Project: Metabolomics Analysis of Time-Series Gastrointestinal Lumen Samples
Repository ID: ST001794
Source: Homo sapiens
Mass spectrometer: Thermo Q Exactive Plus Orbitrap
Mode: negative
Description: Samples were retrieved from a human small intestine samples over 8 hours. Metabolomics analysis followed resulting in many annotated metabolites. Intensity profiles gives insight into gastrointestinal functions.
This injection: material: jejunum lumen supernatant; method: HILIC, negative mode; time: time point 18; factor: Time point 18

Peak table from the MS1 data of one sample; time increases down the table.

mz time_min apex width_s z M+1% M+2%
124.822 5.53 5.3e5 4 - - -
499.325 5.53 2.9e5 2 - - -
124.825 5.53 2.5e5 4 - - -
499.257 5.54 2.9e5 4 - - -
125.073 5.54 1.0e5 4 - - -
125.071 5.54 8.9e4 4 - - -
464.300 5.56 4.0e5 3 1 22 -
115.019 5.56 3.0e5 1 - - -
566.275 5.56 1.3e5 8 1 31 -
496.273 5.56 4.7e5 4 1 32 -
167.835 5.56 2.3e5 3 - - -
171.830 5.56 1.5e5 3 - - -
169.832 5.56 2.5e5 3 - - -
255.821 5.56 8.1e4 2 - - -
199.804 5.57 7.8e4 2 - - -
164.056 5.58 2.9e5 3 1 8 -
197.807 5.58 1.5e5 2 - - -
116.927 5.58 1.5e5 3 - - -
195.809 5.58 1.3e5 2 - - -
160.840 5.58 1.2e5 3 - - -
162.837 5.58 1.2e5 3 - - -
100.932 5.58 3.7e5 2 - - -
554.314 5.58 2.8e5 3 1 36 10
61.987 5.58 1.3e5 4 - - -
293.629 5.59 3.6e5 3 2 41 -
114.023 5.59 1.4e5 9 - - -
115.019 5.61 5.3e5 5 - - -
564.329 5.61 2.9e5 3 1 32 -
65.013 5.61 1.7e5 5 - - -
135.082 5.61 1.3e5 3 - - -
584.355 5.61 1.2e5 3 1 31 -
60.148 5.61 1.1e5 2 - - -
543.337 5.61 9.2e4 3 - - -
161.025 5.61 8.4e4 4 - - -
87.007 5.62 1.0e5 7 - - -
60.037 5.62 4.1e5 3 - - -
60.038 5.62 1.3e5 3 - - -
530.300 5.63 1.6e5 3 1 26 -
480.308 5.63 1.6e5 3 - - -
484.272 5.63 1.7e5 3 1 29 3
